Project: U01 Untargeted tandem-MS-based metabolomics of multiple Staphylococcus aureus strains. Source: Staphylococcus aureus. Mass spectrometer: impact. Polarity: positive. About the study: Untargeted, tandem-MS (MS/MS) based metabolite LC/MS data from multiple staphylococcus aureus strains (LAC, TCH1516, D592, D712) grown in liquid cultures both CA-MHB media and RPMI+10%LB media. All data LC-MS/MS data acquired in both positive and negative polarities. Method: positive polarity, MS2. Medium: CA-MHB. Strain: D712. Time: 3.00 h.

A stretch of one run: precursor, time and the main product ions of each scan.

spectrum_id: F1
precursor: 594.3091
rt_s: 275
mz: [136.075, 155.081, 167.083, 183.150, 184.108, 203.065, 212.103, 215.139, 217.132, 220.093, 235.144, 240.171, 245.130, 252.134, 263.139, 300.119, 317.146, 318.145, 337.223, 338.227, 365.218, 399.204]
i: [55, 42, 20, 56, 19, 25, 64, 28, 69, 37, 38, 17, 40, 34, 34, 52, 100, 26, 85, 22, 70, 15]

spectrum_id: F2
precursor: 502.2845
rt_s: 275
mz: [110.069, 120.079, 136.076, 155.080, 167.084, 169.131, 173.128, 183.148, 195.112, 198.123, 211.143, 212.105, 215.140, 217.130, 226.118, 229.154, 230.112, 235.137, 245.130, 340.160, 341.167, 453.251]
i: [19, 17, 38, 18, 17, 12, 78, 28, 16, 15, 20, 13, 100, 23, 64, 34, 26, 14, 23, 50, 14, 36]

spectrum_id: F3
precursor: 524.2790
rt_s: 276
mz: [120.080, 126.054, 171.148, 195.112, 199.145, 217.134, 245.115, 246.120, 342.180, 343.183, 358.214, 376.684, 377.184, 425.211, 425.713, 426.217, 427.270, 455.265, 456.270, 472.292, 486.271, 508.242]
i: [20, 8, 55, 15, 15, 30, 100, 13, 35, 9, 12, 23, 9, 53, 21, 7, 16, 38, 11, 17, 8, 14]

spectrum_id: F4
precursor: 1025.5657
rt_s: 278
mz: [245.114, 342.181, 355.161, 373.171, 455.265, 456.268, 472.292, 486.268, 555.329, 583.323, 584.326, 653.401, 654.402, 682.391, 781.459, 782.462, 783.465, 810.404, 827.429, 828.431, 829.434, 1025.565]
i: [5, 7, 4, 5, 10, 3, 3, 3, 3, 34, 11, 8, 4, 5, 45, 19, 5, 2, 100, 46, 12, 56]

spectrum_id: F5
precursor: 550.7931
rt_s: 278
mz: [133.060, 136.075, 155.081, 183.149, 213.087, 217.133, 218.137, 230.114, 231.117, 235.144, 240.170, 245.128, 246.131, 252.134, 263.139, 337.224, 338.226, 360.192, 365.218, 366.221, 399.204, 484.292]
i: [6, 28, 27, 26, 21, 24, 3, 100, 11, 21, 9, 16, 3, 16, 10, 45, 9, 4, 26, 5, 10, 3]

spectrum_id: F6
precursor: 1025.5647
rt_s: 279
mz: [245.113, 342.181, 355.161, 356.148, 373.172, 455.264, 456.268, 472.292, 486.268, 555.329, 583.322, 584.326, 653.401, 654.401, 682.388, 781.458, 782.461, 783.465, 827.427, 828.430, 829.434, 1025.564]
i: [6, 8, 4, 3, 5, 11, 3, 3, 3, 3, 33, 10, 9, 4, 4, 44, 18, 4, 100, 45, 11, 67]

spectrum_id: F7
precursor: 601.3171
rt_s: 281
mz: [136.075, 155.081, 183.148, 211.145, 212.104, 216.098, 217.083, 217.135, 230.114, 234.109, 235.145, 245.130, 252.138, 263.140, 313.153, 314.137, 331.161, 332.148, 337.225, 338.226, 365.220, 399.209]
i: [69, 56, 47, 18, 57, 17, 33, 66, 40, 25, 43, 45, 37, 21, 23, 42, 86, 41, 100, 17, 69, 27]

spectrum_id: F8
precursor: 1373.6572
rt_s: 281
mz: [212.103, 229.154, 230.157, 440.250, 441.253, 534.219, 553.334, 619.272, 647.305, 755.392, 821.329, 822.332, 906.420, 916.404, 917.408, 934.413, 935.416, 936.419, 1086.547, 1145.507, 1146.512, 1373.656]
i: [9, 19, 3, 51, 12, 10, 8, 3, 6, 4, 10, 5, 6, 12, 6, 59, 29, 9, 4, 7, 4, 100]

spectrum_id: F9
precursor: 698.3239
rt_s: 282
mz: [167.081, 171.075, 183.147, 184.106, 185.091, 189.085, 211.144, 212.103, 217.081, 218.084, 229.154, 230.158, 288.119, 309.147, 343.198, 440.250, 441.255, 462.229, 534.220, 535.228, 554.769, 647.302]
i: [11, 5, 5, 4, 6, 10, 4, 15, 36, 4, 100, 15, 9, 7, 4, 13, 4, 5, 15, 4, 6, 4]

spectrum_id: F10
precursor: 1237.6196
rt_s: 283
mz: [229.155, 230.114, 337.225, 365.221, 440.251, 441.255, 534.220, 553.333, 594.324, 595.329, 609.334, 821.327, 838.447, 839.446, 871.476, 916.400, 934.415, 935.418, 1100.578, 1101.577, 1102.580, 1103.592]
i: [20, 10, 8, 17, 39, 11, 7, 7, 65, 23, 7, 9, 24, 9, 11, 9, 32, 18, 100, 60, 23, 7]

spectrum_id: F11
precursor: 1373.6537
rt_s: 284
mz: [212.102, 229.154, 230.159, 440.249, 441.253, 534.217, 553.335, 619.276, 647.300, 706.305, 821.325, 822.333, 906.417, 916.402, 917.404, 934.413, 935.415, 936.424, 1086.545, 1145.510, 1146.512, 1373.652]
i: [12, 32, 4, 68, 14, 16, 13, 4, 10, 5, 15, 6, 7, 16, 8, 64, 35, 9, 6, 11, 4, 100]

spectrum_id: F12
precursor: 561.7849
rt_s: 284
mz: [127.085, 133.059, 136.075, 137.077, 155.080, 183.149, 213.087, 215.139, 217.133, 229.154, 230.114, 231.117, 235.144, 245.128, 252.133, 263.140, 337.225, 338.226, 365.218, 366.224, 399.199, 430.716]
i: [9, 8, 62, 9, 26, 22, 21, 8, 39, 8, 100, 9, 35, 21, 11, 10, 36, 7, 21, 7, 10, 7]

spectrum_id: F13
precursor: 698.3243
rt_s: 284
mz: [136.076, 155.082, 183.148, 185.089, 189.087, 211.142, 212.104, 215.139, 217.084, 217.130, 229.155, 230.159, 233.094, 244.128, 244.163, 245.116, 286.175, 369.251, 383.227, 399.257, 534.225, 606.342]
i: [10, 20, 40, 12, 11, 11, 20, 33, 32, 23, 100, 10, 13, 30, 12, 53, 14, 15, 15, 22, 13, 11]

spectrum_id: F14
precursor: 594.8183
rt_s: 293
mz: [110.069, 116.069, 120.079, 169.132, 183.150, 197.126, 198.129, 211.146, 213.163, 215.141, 217.083, 223.154, 226.119, 227.101, 229.156, 244.130, 245.116, 325.183, 326.210, 340.160, 344.180, 396.229]
i: [22, 22, 22, 20, 25, 25, 26, 31, 21, 23, 40, 19, 100, 20, 70, 46, 89, 21, 45, 20, 40, 28]

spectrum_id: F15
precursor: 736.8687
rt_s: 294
mz: [183.148, 200.137, 211.143, 212.103, 213.123, 214.126, 215.139, 217.079, 217.131, 229.155, 230.115, 244.133, 245.128, 328.227, 337.224, 360.195, 365.219, 496.316, 534.224, 539.317, 638.353, 647.299]
i: [27, 19, 23, 28, 100, 11, 18, 19, 12, 22, 12, 14, 18, 13, 9, 9, 9, 18, 10, 9, 10, 8]

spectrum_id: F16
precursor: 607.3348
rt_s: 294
mz: [116.071, 120.080, 136.074, 155.083, 183.149, 185.166, 200.138, 211.144, 213.089, 215.134, 217.133, 227.103, 229.158, 230.115, 244.130, 245.129, 268.166, 337.222, 365.217, 407.674, 464.219, 583.327]
i: [24, 18, 27, 15, 34, 18, 33, 48, 18, 20, 50, 15, 87, 100, 39, 38, 17, 18, 28, 18, 15, 20]

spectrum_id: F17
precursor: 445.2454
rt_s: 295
mz: [120.080, 127.085, 136.075, 137.078, 155.081, 183.147, 217.133, 218.137, 229.154, 230.159, 235.144, 236.148, 245.128, 246.131, 252.134, 261.122, 263.140, 286.177, 302.150, 383.228, 384.231, 399.202]
i: [9, 15, 100, 9, 37, 6, 59, 9, 79, 10, 30, 5, 36, 6, 6, 4, 8, 22, 7, 22, 4, 15]

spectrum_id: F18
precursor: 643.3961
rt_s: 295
mz: [147.075, 169.133, 183.149, 185.164, 197.128, 198.124, 213.160, 217.134, 226.119, 227.104, 229.155, 244.129, 245.129, 266.114, 310.214, 325.187, 351.203, 387.240, 422.244, 438.272, 521.307, 634.392]
i: [18, 9, 7, 6, 9, 7, 7, 11, 28, 8, 29, 100, 13, 10, 7, 27, 15, 7, 6, 13, 7, 14]

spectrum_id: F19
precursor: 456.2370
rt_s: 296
mz: [120.080, 136.075, 137.078, 155.080, 183.148, 217.133, 218.135, 219.150, 229.156, 230.155, 235.144, 236.145, 245.127, 247.140, 286.174, 292.129, 383.230, 393.195, 399.208, 405.210, 439.196, 440.197]
i: [9, 100, 9, 6, 3, 17, 5, 5, 21, 4, 23, 3, 9, 4, 9, 9, 10, 5, 4, 8, 12, 5]

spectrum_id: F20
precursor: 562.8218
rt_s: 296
mz: [120.079, 171.148, 195.112, 199.108, 199.144, 217.133, 227.103, 229.118, 245.128, 292.166, 326.172, 342.181, 343.185, 344.182, 358.212, 427.271, 455.266, 456.269, 472.292, 473.296, 486.272, 555.330]
i: [21, 55, 19, 67, 25, 37, 91, 37, 53, 20, 24, 72, 17, 96, 25, 39, 100, 30, 52, 17, 24, 31]

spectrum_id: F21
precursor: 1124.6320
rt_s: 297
mz: [342.181, 344.182, 454.229, 455.265, 456.268, 472.240, 472.289, 555.330, 583.323, 584.326, 585.327, 653.401, 654.403, 682.392, 781.459, 782.462, 783.465, 926.497, 927.499, 928.502, 929.504, 1124.633]
i: [7, 8, 4, 10, 3, 9, 3, 3, 37, 12, 4, 9, 4, 5, 59, 27, 6, 100, 58, 16, 3, 71]

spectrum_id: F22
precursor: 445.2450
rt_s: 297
mz: [120.079, 127.086, 136.075, 137.078, 155.081, 183.149, 217.133, 218.136, 229.154, 230.157, 235.144, 236.148, 245.128, 246.131, 252.135, 254.150, 263.139, 286.176, 302.149, 383.231, 384.232, 399.202]
i: [9, 13, 100, 8, 37, 7, 55, 8, 75, 8, 33, 4, 37, 4, 5, 4, 10, 24, 7, 21, 5, 16]

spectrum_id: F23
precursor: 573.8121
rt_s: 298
mz: [120.079, 171.149, 195.113, 199.107, 199.144, 217.133, 227.102, 229.118, 245.128, 326.170, 342.182, 344.182, 358.212, 426.218, 427.269, 455.265, 456.268, 472.291, 474.744, 475.246, 486.270, 555.328]
i: [29, 100, 17, 59, 30, 41, 64, 29, 49, 20, 57, 76, 20, 36, 27, 73, 23, 39, 86, 45, 20, 19]

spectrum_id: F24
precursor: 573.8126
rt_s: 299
mz: [120.080, 171.149, 195.112, 199.108, 199.144, 217.134, 227.103, 229.120, 245.128, 326.171, 342.182, 344.182, 358.211, 426.218, 427.270, 455.265, 456.270, 472.292, 474.745, 475.248, 486.272, 555.331]
i: [31, 100, 20, 63, 43, 50, 72, 28, 59, 20, 63, 76, 22, 36, 27, 80, 23, 46, 93, 55, 19, 22]

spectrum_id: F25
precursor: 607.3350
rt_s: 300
mz: [136.074, 155.080, 183.148, 185.165, 211.144, 213.088, 213.159, 217.134, 229.155, 230.113, 231.115, 240.171, 245.126, 252.133, 261.123, 337.227, 338.228, 358.213, 365.218, 366.220, 399.201, 594.323]
i: [16, 14, 22, 17, 8, 13, 17, 20, 11, 100, 9, 6, 15, 14, 11, 27, 7, 6, 14, 6, 7, 8]

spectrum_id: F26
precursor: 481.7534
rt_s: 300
mz: [110.070, 120.079, 121.083, 141.102, 143.117, 169.095, 171.116, 199.107, 201.122, 217.132, 223.108, 224.112, 227.102, 228.106, 245.129, 268.166, 298.178, 326.170, 342.182, 374.170, 471.229, 472.230]
i: [5, 100, 13, 4, 9, 6, 6, 30, 4, 47, 21, 4, 59, 6, 37, 5, 12, 24, 5, 7, 12, 5]

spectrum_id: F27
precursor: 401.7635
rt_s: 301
mz: [110.070, 138.066, 166.061, 178.133, 183.149, 211.144, 221.103, 223.156, 229.155, 233.138, 234.123, 249.099, 250.099, 251.151, 252.154, 261.135, 279.145, 362.181, 364.235, 365.237, 376.196, 377.203]
i: [29, 7, 39, 15, 16, 10, 13, 31, 41, 19, 31, 18, 6, 100, 13, 17, 15, 8, 34, 8, 19, 5]

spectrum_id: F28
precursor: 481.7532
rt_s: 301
mz: [110.072, 120.080, 121.079, 141.101, 143.119, 199.107, 217.133, 218.136, 219.148, 223.106, 223.147, 227.103, 245.126, 246.137, 259.128, 266.124, 268.167, 298.174, 326.170, 327.183, 374.169, 471.222]
i: [7, 100, 6, 7, 6, 39, 45, 9, 6, 14, 5, 69, 34, 6, 5, 8, 5, 7, 20, 6, 6, 20]

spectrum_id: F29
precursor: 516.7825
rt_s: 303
mz: [110.070, 116.069, 120.082, 143.116, 171.076, 183.149, 211.144, 217.134, 219.079, 223.155, 227.105, 229.156, 233.137, 245.127, 247.075, 251.149, 279.144, 344.130, 348.203, 349.207, 392.229, 461.284]
i: [61, 65, 20, 12, 100, 25, 21, 21, 50, 36, 16, 17, 17, 14, 23, 40, 44, 14, 47, 13, 40, 27]

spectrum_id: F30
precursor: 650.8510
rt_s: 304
mz: [136.076, 155.080, 173.128, 183.149, 201.124, 211.144, 212.103, 213.088, 217.134, 229.154, 230.114, 231.117, 233.128, 244.129, 245.131, 252.135, 300.191, 337.223, 338.233, 365.218, 594.326, 609.334]
i: [14, 17, 26, 31, 55, 15, 8, 20, 22, 21, 100, 12, 9, 17, 17, 13, 27, 43, 11, 28, 11, 11]

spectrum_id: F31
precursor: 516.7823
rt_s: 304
mz: [110.071, 116.069, 120.081, 167.119, 171.075, 183.149, 211.145, 217.132, 219.078, 223.156, 227.102, 229.157, 233.139, 245.126, 251.148, 261.134, 279.143, 342.186, 348.204, 349.201, 392.233, 461.293]
i: [84, 59, 14, 16, 100, 41, 36, 24, 44, 27, 16, 17, 14, 30, 56, 24, 34, 19, 75, 14, 38, 25]

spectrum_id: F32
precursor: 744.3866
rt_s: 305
mz: [167.081, 183.149, 185.094, 199.108, 211.144, 215.137, 217.131, 226.154, 227.102, 229.154, 230.111, 233.095, 245.127, 246.128, 261.090, 344.181, 345.188, 443.286, 614.338, 614.847, 640.384, 641.382]
i: [19, 40, 22, 31, 28, 22, 42, 28, 56, 39, 24, 29, 49, 15, 21, 100, 17, 14, 17, 17, 32, 19]

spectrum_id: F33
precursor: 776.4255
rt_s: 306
mz: [169.133, 197.129, 215.137, 230.113, 245.114, 246.117, 296.197, 331.161, 342.180, 355.163, 395.267, 397.245, 455.265, 472.291, 486.270, 583.323, 584.326, 626.351, 707.406, 708.409, 725.419, 726.422]
i: [6, 10, 5, 19, 100, 11, 16, 12, 10, 8, 7, 5, 13, 6, 5, 30, 12, 7, 11, 5, 21, 8]

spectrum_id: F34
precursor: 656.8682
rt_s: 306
mz: [136.072, 155.082, 183.148, 211.145, 213.088, 213.159, 214.161, 215.138, 217.131, 227.101, 229.157, 230.114, 231.116, 240.171, 244.128, 245.122, 312.228, 327.210, 337.223, 338.224, 365.218, 366.219]
i: [7, 13, 29, 9, 11, 31, 8, 10, 16, 9, 21, 100, 9, 10, 19, 20, 11, 7, 23, 8, 19, 7]

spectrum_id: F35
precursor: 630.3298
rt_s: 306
mz: [127.083, 155.078, 167.083, 169.134, 183.149, 185.094, 197.128, 215.139, 217.134, 226.118, 226.156, 227.105, 229.122, 229.154, 230.116, 230.157, 233.094, 244.130, 245.126, 430.241, 500.286, 527.285]
i: [14, 12, 16, 14, 20, 30, 19, 17, 51, 28, 14, 15, 14, 100, 23, 17, 20, 16, 17, 12, 15, 17]

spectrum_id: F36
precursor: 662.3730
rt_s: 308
mz: [169.133, 197.127, 199.108, 209.092, 217.132, 245.113, 246.116, 296.197, 297.185, 298.177, 342.182, 355.160, 369.247, 397.246, 398.246, 455.266, 472.294, 496.312, 497.314, 583.323, 584.324, 593.364]
i: [5, 7, 6, 4, 4, 100, 10, 5, 5, 15, 12, 4, 6, 17, 5, 10, 5, 18, 5, 25, 6, 4]

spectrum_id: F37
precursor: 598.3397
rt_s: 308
mz: [136.076, 143.118, 155.082, 171.112, 183.149, 199.107, 212.102, 217.135, 227.102, 232.129, 235.146, 245.129, 252.136, 329.182, 337.224, 342.182, 344.181, 365.220, 427.272, 455.267, 583.326, 584.327]
i: [56, 47, 52, 76, 52, 62, 51, 73, 76, 33, 41, 79, 36, 72, 100, 77, 73, 66, 30, 50, 78, 33]

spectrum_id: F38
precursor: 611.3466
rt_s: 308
mz: [120.080, 169.134, 195.112, 197.128, 198.131, 201.123, 209.093, 217.134, 245.114, 246.117, 296.197, 297.200, 342.182, 355.163, 395.265, 427.271, 455.267, 472.292, 492.318, 555.328, 583.324, 584.324]
i: [8, 13, 6, 29, 4, 5, 5, 7, 100, 12, 25, 4, 18, 6, 14, 8, 16, 6, 9, 4, 21, 9]

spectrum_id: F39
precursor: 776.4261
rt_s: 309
mz: [120.081, 197.129, 211.140, 215.137, 217.131, 229.155, 230.114, 244.129, 245.113, 246.118, 296.196, 331.162, 342.179, 428.214, 455.265, 530.297, 583.323, 584.326, 626.351, 707.404, 725.418, 726.421]
i: [7, 9, 6, 12, 7, 10, 19, 6, 100, 10, 16, 9, 9, 8, 10, 7, 29, 9, 8, 10, 13, 7]

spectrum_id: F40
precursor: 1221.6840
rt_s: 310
mz: [296.197, 342.180, 367.272, 393.248, 395.265, 455.266, 492.319, 583.329, 584.328, 682.386, 781.455, 827.426, 828.431, 829.430, 849.523, 850.519, 926.502, 927.499, 977.585, 978.587, 1025.573, 1221.686]
i: [15, 5, 3, 3, 11, 6, 8, 16, 6, 3, 6, 66, 31, 7, 12, 6, 4, 3, 18, 12, 10, 100]

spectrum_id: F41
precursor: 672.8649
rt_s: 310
mz: [110.071, 136.075, 155.081, 183.148, 197.131, 199.109, 212.102, 215.139, 217.134, 227.102, 229.154, 230.112, 244.126, 245.113, 298.173, 326.172, 342.183, 397.245, 455.270, 496.317, 583.331, 584.328]
i: [19, 32, 21, 36, 18, 37, 28, 34, 37, 21, 58, 28, 19, 100, 39, 24, 26, 38, 19, 21, 41, 20]

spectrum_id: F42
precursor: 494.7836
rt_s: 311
mz: [86.094, 110.068, 120.079, 136.073, 155.081, 183.147, 213.157, 217.132, 226.117, 229.156, 233.129, 235.143, 245.129, 251.149, 252.131, 263.136, 268.164, 337.230, 365.219, 371.208, 399.205, 482.290]
i: [19, 39, 20, 100, 81, 45, 15, 66, 33, 53, 17, 35, 53, 19, 28, 16, 14, 45, 16, 25, 47, 17]

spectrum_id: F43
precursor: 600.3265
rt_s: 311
mz: [120.082, 136.073, 155.083, 183.150, 199.105, 213.087, 217.133, 229.154, 235.138, 244.134, 245.115, 252.134, 263.139, 284.119, 312.151, 329.181, 330.168, 337.227, 342.183, 365.214, 441.249, 512.293]
i: [21, 25, 26, 34, 16, 16, 32, 55, 21, 19, 100, 18, 30, 16, 17, 21, 22, 51, 35, 32, 37, 32]

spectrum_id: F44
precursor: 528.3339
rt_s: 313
mz: [98.095, 110.071, 120.079, 155.078, 169.134, 178.136, 183.150, 197.130, 197.165, 211.143, 215.139, 217.133, 223.156, 229.156, 230.154, 245.114, 251.150, 284.122, 337.223, 342.186, 476.296, 504.296]
i: [10, 30, 13, 15, 13, 10, 20, 12, 20, 22, 30, 15, 25, 100, 12, 22, 16, 13, 14, 22, 23, 35]

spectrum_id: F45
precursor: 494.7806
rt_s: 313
mz: [110.069, 120.079, 127.082, 136.074, 155.079, 183.151, 184.153, 211.142, 217.134, 218.139, 229.154, 235.143, 240.171, 245.126, 246.132, 263.135, 302.151, 337.221, 371.202, 399.202, 461.290, 482.296]
i: [23, 26, 12, 100, 42, 37, 15, 21, 72, 22, 36, 25, 14, 43, 15, 19, 16, 22, 18, 45, 18, 17]

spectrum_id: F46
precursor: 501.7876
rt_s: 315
mz: [86.095, 120.079, 127.086, 136.074, 155.082, 183.149, 185.164, 211.146, 213.158, 217.133, 218.137, 229.155, 230.158, 233.129, 245.129, 251.148, 261.123, 268.168, 286.177, 383.230, 399.203, 408.197]
i: [10, 14, 11, 43, 34, 14, 49, 10, 29, 50, 7, 100, 13, 11, 35, 7, 15, 6, 26, 25, 12, 6]

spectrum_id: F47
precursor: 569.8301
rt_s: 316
mz: [120.080, 169.132, 171.151, 183.149, 185.166, 198.129, 213.160, 217.134, 226.119, 227.103, 229.155, 245.123, 310.215, 342.183, 343.189, 358.202, 389.181, 427.271, 455.262, 472.292, 486.268, 502.271]
i: [41, 18, 26, 31, 29, 15, 46, 26, 100, 35, 88, 75, 21, 35, 27, 30, 46, 18, 42, 34, 22, 18]

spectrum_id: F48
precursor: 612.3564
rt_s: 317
mz: [120.079, 171.149, 195.113, 197.128, 199.108, 199.144, 200.146, 217.133, 227.102, 229.117, 245.127, 247.129, 342.182, 344.182, 345.184, 358.213, 427.271, 455.266, 472.291, 555.331, 583.323, 584.329]
i: [22, 71, 13, 12, 43, 100, 11, 21, 55, 23, 32, 13, 43, 68, 12, 15, 20, 37, 20, 12, 61, 21]

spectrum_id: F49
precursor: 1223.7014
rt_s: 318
mz: [342.183, 344.182, 395.268, 454.228, 455.263, 472.240, 583.323, 584.324, 585.328, 639.387, 682.392, 752.470, 753.469, 880.525, 881.531, 882.531, 926.497, 927.496, 928.500, 1025.567, 1026.566, 1223.701]
i: [11, 9, 5, 4, 12, 11, 35, 12, 4, 5, 8, 17, 8, 60, 29, 9, 84, 42, 11, 10, 5, 100]

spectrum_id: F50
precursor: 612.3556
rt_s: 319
mz: [120.079, 171.149, 195.113, 197.130, 199.107, 199.144, 217.133, 227.103, 229.117, 245.128, 247.129, 342.181, 344.184, 345.187, 358.211, 427.269, 455.266, 456.271, 472.293, 555.334, 583.325, 584.324]
i: [29, 78, 18, 19, 58, 100, 26, 59, 27, 33, 16, 55, 61, 14, 15, 19, 46, 19, 19, 17, 68, 18]

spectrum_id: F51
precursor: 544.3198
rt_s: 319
mz: [110.070, 116.070, 120.082, 127.084, 155.081, 173.130, 183.150, 201.123, 211.108, 211.144, 217.134, 223.155, 229.156, 233.132, 245.127, 251.150, 279.148, 348.203, 383.227, 392.225, 454.199, 461.289]
i: [69, 100, 32, 59, 97, 53, 48, 42, 53, 41, 52, 25, 88, 28, 27, 36, 28, 67, 32, 42, 25, 40]

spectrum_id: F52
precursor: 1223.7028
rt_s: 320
mz: [244.130, 245.109, 342.187, 376.181, 455.266, 472.241, 583.322, 584.326, 588.301, 636.328, 682.388, 752.473, 769.349, 880.532, 881.530, 926.494, 927.498, 928.517, 961.495, 1025.567, 1026.568, 1223.699]
i: [11, 13, 14, 16, 14, 17, 57, 19, 11, 13, 15, 22, 14, 64, 39, 100, 48, 13, 11, 15, 11, 92]

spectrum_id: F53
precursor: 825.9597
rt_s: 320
mz: [197.129, 199.109, 227.102, 229.117, 230.115, 247.130, 296.198, 331.162, 342.183, 344.182, 345.185, 395.264, 454.231, 455.265, 496.307, 583.325, 584.325, 626.351, 707.408, 708.407, 725.418, 726.424]
i: [17, 22, 42, 15, 35, 9, 25, 17, 12, 100, 19, 15, 9, 18, 9, 53, 16, 16, 24, 12, 46, 16]

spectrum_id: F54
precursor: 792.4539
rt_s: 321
mz: [110.071, 116.069, 171.149, 183.150, 199.145, 211.144, 229.154, 245.121, 326.206, 455.267, 473.738, 474.243, 530.286, 530.784, 578.808, 583.320, 635.349, 635.851, 636.353, 692.885, 693.387, 693.887]
i: [31, 18, 21, 36, 14, 63, 24, 17, 38, 15, 36, 22, 35, 20, 15, 14, 39, 25, 15, 100, 66, 27]

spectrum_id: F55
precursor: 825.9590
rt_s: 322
mz: [197.129, 199.108, 227.103, 229.118, 230.114, 247.129, 296.197, 331.161, 342.182, 344.182, 345.184, 395.265, 455.264, 496.313, 583.323, 584.326, 608.340, 626.352, 707.409, 708.410, 725.418, 726.422]
i: [19, 20, 41, 17, 33, 10, 27, 18, 12, 100, 19, 15, 19, 10, 51, 19, 10, 19, 22, 11, 44, 17]

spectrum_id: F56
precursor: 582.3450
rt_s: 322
mz: [120.080, 127.085, 130.050, 147.075, 155.081, 169.131, 183.149, 211.143, 217.134, 223.144, 227.102, 229.157, 231.119, 244.129, 245.131, 274.154, 284.141, 302.150, 310.212, 371.205, 498.271, 512.284]
i: [7, 8, 5, 33, 16, 7, 24, 21, 8, 4, 12, 5, 4, 100, 19, 5, 4, 5, 16, 4, 4, 5]

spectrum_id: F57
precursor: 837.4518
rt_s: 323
mz: [169.130, 197.127, 199.107, 227.103, 229.118, 230.113, 244.128, 296.197, 331.162, 342.180, 344.182, 345.185, 395.265, 397.242, 455.260, 583.325, 584.325, 626.351, 707.410, 708.412, 725.422, 726.423]
i: [9, 18, 14, 33, 11, 57, 18, 24, 24, 9, 100, 18, 15, 10, 11, 34, 14, 15, 19, 9, 27, 17]

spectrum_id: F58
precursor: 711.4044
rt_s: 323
mz: [197.128, 199.108, 227.103, 228.105, 229.118, 245.128, 247.129, 296.199, 297.190, 298.177, 326.172, 342.181, 344.182, 345.184, 397.245, 455.266, 468.319, 472.290, 496.312, 497.316, 583.323, 584.327]
i: [10, 40, 58, 8, 22, 8, 11, 10, 8, 23, 7, 15, 100, 19, 34, 18, 7, 7, 33, 8, 34, 11]

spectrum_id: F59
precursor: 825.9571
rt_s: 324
mz: [197.128, 199.108, 227.102, 229.118, 230.114, 296.196, 331.161, 342.180, 344.181, 345.184, 395.265, 397.245, 455.265, 486.272, 583.322, 584.327, 608.340, 626.348, 707.408, 708.405, 725.418, 726.419]
i: [17, 20, 39, 16, 33, 24, 18, 14, 100, 17, 16, 10, 16, 9, 57, 21, 12, 18, 23, 12, 35, 14]

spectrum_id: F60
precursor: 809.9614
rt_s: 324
mz: [195.114, 197.127, 200.140, 228.133, 229.153, 263.139, 264.142, 296.194, 308.198, 360.193, 361.195, 362.199, 383.231, 409.248, 459.262, 537.301, 620.343, 638.352, 639.358]
i: [4, 3, 6, 3, 4, 42, 6, 2, 3, 100, 20, 4, 2, 3, 3, 3, 2, 8, 3]

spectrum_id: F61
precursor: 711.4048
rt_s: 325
mz: [197.130, 199.107, 227.102, 228.108, 229.118, 245.126, 247.130, 296.196, 298.177, 342.182, 344.183, 345.188, 369.247, 397.246, 398.247, 427.271, 455.263, 472.290, 496.314, 497.318, 583.322, 584.328]
i: [12, 46, 58, 8, 29, 8, 12, 10, 29, 17, 100, 20, 8, 39, 8, 8, 19, 9, 34, 11, 33, 13]

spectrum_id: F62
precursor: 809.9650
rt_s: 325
mz: [195.111, 197.128, 200.138, 228.133, 229.153, 263.138, 264.143, 308.195, 360.191, 361.193, 362.199, 409.240, 459.262, 537.303, 620.340, 638.349, 639.355]
i: [3, 4, 8, 3, 3, 41, 6, 3, 100, 23, 2, 3, 3, 3, 3, 7, 3]

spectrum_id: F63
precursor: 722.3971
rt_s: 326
mz: [171.111, 183.144, 197.126, 199.106, 215.137, 217.132, 227.103, 228.109, 229.114, 229.153, 230.112, 245.126, 296.200, 298.177, 326.174, 344.182, 345.188, 397.243, 496.308, 497.311, 583.321, 584.331]
i: [24, 14, 26, 52, 18, 19, 47, 13, 16, 29, 25, 16, 16, 49, 15, 100, 15, 46, 28, 17, 30, 16]
